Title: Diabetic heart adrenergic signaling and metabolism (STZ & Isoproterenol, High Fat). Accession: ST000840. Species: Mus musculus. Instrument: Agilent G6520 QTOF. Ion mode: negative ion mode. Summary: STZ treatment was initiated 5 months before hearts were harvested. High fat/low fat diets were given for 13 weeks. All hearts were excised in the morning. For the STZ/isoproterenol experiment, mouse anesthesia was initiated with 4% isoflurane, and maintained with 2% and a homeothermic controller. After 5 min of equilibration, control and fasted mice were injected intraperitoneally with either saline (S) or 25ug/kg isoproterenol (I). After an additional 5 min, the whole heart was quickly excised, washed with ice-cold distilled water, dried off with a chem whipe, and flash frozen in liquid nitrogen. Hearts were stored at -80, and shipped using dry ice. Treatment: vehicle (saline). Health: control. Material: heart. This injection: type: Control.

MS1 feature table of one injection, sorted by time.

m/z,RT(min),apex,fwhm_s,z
429.115,9.65,8.9e2,6,-
103.037,9.66,2.0e3,18,-
428.909,9.66,8.8e2,11,-
539.128,9.68,3.3e3,13,1
476.915,9.68,8.3e2,20,-
621.290,9.68,8.2e2,34,-
829.480,9.68,8.0e2,28,-
590.239,9.69,1.7e3,17,1
599.222,9.69,9.8e2,27,-
383.112,9.69,9.5e2,26,-
204.965,9.71,1.9e3,29,-
174.080,9.71,8.4e2,9,-
570.270,9.71,7.9e2,21,-
405.144,9.73,2.8e3,26,-
907.514,9.73,2.0e3,45,-
968.533,9.73,2.0e3,39,1
164.975,9.73,1.6e3,16,-
229.965,9.73,1.2e3,24,-
233.040,9.73,1.1e3,23,-
442.125,9.73,1.0e3,38,-
204.060,9.73,9.2e2,13,-
142.016,9.73,8.0e2,16,-
375.923,9.73,7.7e2,11,-
138.052,9.74,1.9e3,16,-
443.125,9.74,1.3e3,7,-
334.888,9.74,1.3e3,15,-
393.887,9.74,1.3e3,29,-
156.952,9.74,1.2e3,36,-
896.576,9.74,1.0e3,49,-
453.846,9.74,8.5e2,22,-
123.025,9.74,8.4e2,16,-
385.873,9.74,8.4e2,27,-
285.091,9.74,8.2e2,36,-
287.924,9.76,2.5e3,29,-
248.889,9.76,2.0e3,31,-
569.258,9.76,1.8e3,20,-
269.958,9.76,1.6e3,25,-
458.817,9.76,9.3e2,18,-
974.589,9.76,8.4e2,38,-
711.925,9.76,8.2e2,47,-
294.897,9.78,3.3e3,24,-
182.919,9.78,1.5e3,27,-
264.991,9.78,1.5e3,6,-
345.882,9.78,1.4e3,32,-
335.930,9.78,1.3e3,19,-
116.964,9.79,3.7e3,50,-
991.944,9.79,8.0e2,6,-
938.975,9.79,7.9e2,34,-
819.546,9.79,7.9e2,16,-
176.979,9.81,2.6e3,46,-
400.861,9.81,1.6e3,24,-
327.916,9.81,1.6e3,28,-
154.941,9.81,1.4e3,40,-
240.876,9.81,1.3e3,13,-
465.117,9.81,1.1e3,12,-
98.949,9.81,9.5e2,37,-
375.918,9.81,9.2e2,19,-
412.810,9.81,8.5e2,25,-
282.245,9.83,1.4e3,59,-
410.814,9.83,1.3e3,24,-
289.927,9.83,1.2e3,19,-
138.940,9.83,1.1e3,33,-
253.211,9.83,8.2e2,35,-
433.881,9.83,7.9e2,17,-
134.969,9.83,7.8e2,30,-
328.964,9.83,7.8e2,11,-
784.482,9.83,7.8e2,38,-
162.956,9.84,2.4e3,28,-
246.973,9.84,1.8e3,37,-
344.842,9.84,1.2e3,24,-
329.920,9.84,1.0e3,19,-
442.126,9.84,9.8e2,19,-
546.272,9.84,8.1e2,13,-
524.288,9.86,3.0e3,17,1
352.855,9.86,2.2e3,25,-
164.974,9.86,1.8e3,21,-
208.015,9.86,1.1e3,8,-
288.882,9.86,1.1e3,18,-
395.890,9.86,9.4e2,18,-
354.853,9.86,9.4e2,16,-
286.885,9.88,3.4e3,26,-
181.002,9.88,1.8e3,40,-
231.976,9.88,1.3e3,21,-
271.970,9.88,1.0e3,13,-
166.004,9.88,9.2e2,20,-
440.855,9.88,8.8e2,24,-
451.849,9.88,8.1e2,24,-
406.148,9.88,8.0e2,16,-
198.958,9.89,1.7e3,33,-
334.891,9.89,1.5e3,20,-
458.822,9.89,8.6e2,12,-
967.530,9.91,2.8e3,46,-
392.847,9.91,1.3e3,19,-
270.937,9.91,1.3e3,29,-
908.519,9.91,1.3e3,45,-
251.025,9.91,9.5e2,13,-
835.509,9.91,7.9e2,10,1
304.850,9.93,2.5e3,28,-
188.995,9.93,1.8e3,8,-
186.033,9.93,7.8e2,22,-
240.878,9.94,1.8e3,11,-
306.847,9.94,1.6e3,32,-
222.926,9.94,1.3e3,31,-
74.023,9.94,1.2e3,24,-
248.965,9.94,1.1e3,28,-
258.987,9.94,1.0e3,18,-
346.838,9.94,9.8e2,24,-
82.025,9.94,7.7e2,15,-
657.563,9.96,1.0e3,38,-
161.990,9.98,1.9e3,23,-
224.994,9.98,1.3e3,6,-
222.929,9.98,1.2e3,13,-
204.909,9.98,1.0e3,32,-
269.962,9.98,9.3e2,5,-
238.879,9.99,2.7e3,33,-
344.844,9.99,1.1e3,9,-
210.981,9.99,1.1e3,23,-
193.018,9.99,9.6e2,12,-
180.922,10.01,3.7e3,34,-
153.024,10.01,3.6e3,18,-
347.884,10.01,1.2e3,32,-
190.997,10.01,8.5e2,20,-
946.500,10.01,7.8e2,21,-
176.040,10.03,3.9e3,27,-
314.802,10.03,9.7e2,24,-
235.024,10.03,8.0e2,9,-
198.887,10.04,3.1e3,40,-
240.876,10.04,1.7e3,15,-
142.017,10.04,9.7e2,26,-
364.805,10.04,9.4e2,29,-
298.837,10.04,8.6e2,17,-
362.808,10.06,1.2e3,18,-
233.998,10.06,1.1e3,22,-
260.838,10.06,1.1e3,26,-
269.967,10.08,8.4e2,6,-
120.034,10.08,8.2e2,72,-
1025.486,10.08,8.1e2,27,1
113.033,10.09,2.3e3,27,-
114.017,10.09,2.1e3,24,-
246.970,10.09,1.0e3,10,-
296.838,10.09,8.1e2,26,-
256.845,10.11,3.2e3,23,-
325.100,10.11,2.5e3,32,-
177.037,10.11,8.1e2,32,-
189.000,10.13,2.6e3,19,-
200.884,10.13,2.1e3,34,-
635.196,10.13,1.4e3,82,-
316.798,10.14,1.2e3,25,-
252.828,10.14,9.3e2,8,-
239.919,10.14,8.2e2,15,-
248.831,10.16,1.3e3,22,-
152.935,10.16,9.9e2,23,-
132.044,10.16,8.2e2,23,-
258.842,10.18,3.3e3,19,-
137.032,10.18,1.2e3,20,-
792.539,10.18,8.8e2,24,-
345.083,10.18,8.1e2,8,-
742.522,10.19,1.2e3,51,-
890.530,10.21,7.9e2,38,-
212.015,10.23,3.8e3,29,-
250.829,10.23,1.7e3,23,-
628.530,10.23,1.4e3,87,1
519.099,10.23,1.3e3,37,-
658.558,10.23,9.6e2,12,-
637.196,10.23,8.5e2,27,-
357.830,10.24,1.2e3,27,-
132.916,10.24,1.1e3,30,-
252.825,10.24,9.9e2,15,-
272.793,10.24,9.4e2,9,-
421.216,10.26,2.6e3,35,1
110.069,10.26,1.4e3,25,-
195.805,10.26,1.1e3,49,-
802.543,10.26,7.9e2,31,-
214.037,10.28,2.8e3,25,-
235.033,10.28,2.4e3,18,-
325.025,10.28,1.4e3,25,1
749.509,10.28,1.0e3,20,-
152.932,10.28,9.6e2,11,-
154.943,10.28,8.9e2,4,-
792.530,10.31,9.8e2,24,-
407.268,10.31,9.2e2,9,-
136.889,10.32,1.6e3,22,-
154.876,10.32,1.6e3,26,-
367.234,10.32,1.5e3,25,-
360.117,10.32,1.4e3,11,-
846.473,10.32,1.1e3,116,-
345.084,10.32,1.0e3,16,-
751.531,10.32,9.4e2,47,-
194.902,10.32,8.4e2,17,-
271.996,10.32,8.1e2,18,-
355.835,10.32,7.8e2,35,-
945.488,10.34,2.3e3,41,1
312.904,10.34,1.2e3,8,-
1061.402,10.34,7.8e2,27,-
738.491,10.36,1.0e3,34,-
443.243,10.36,9.2e2,11,-
326.752,10.37,1.9e3,17,-
1001.446,10.37,1.5e3,30,1
211.087,10.37,1.3e3,12,-
500.625,10.37,1.2e3,18,-
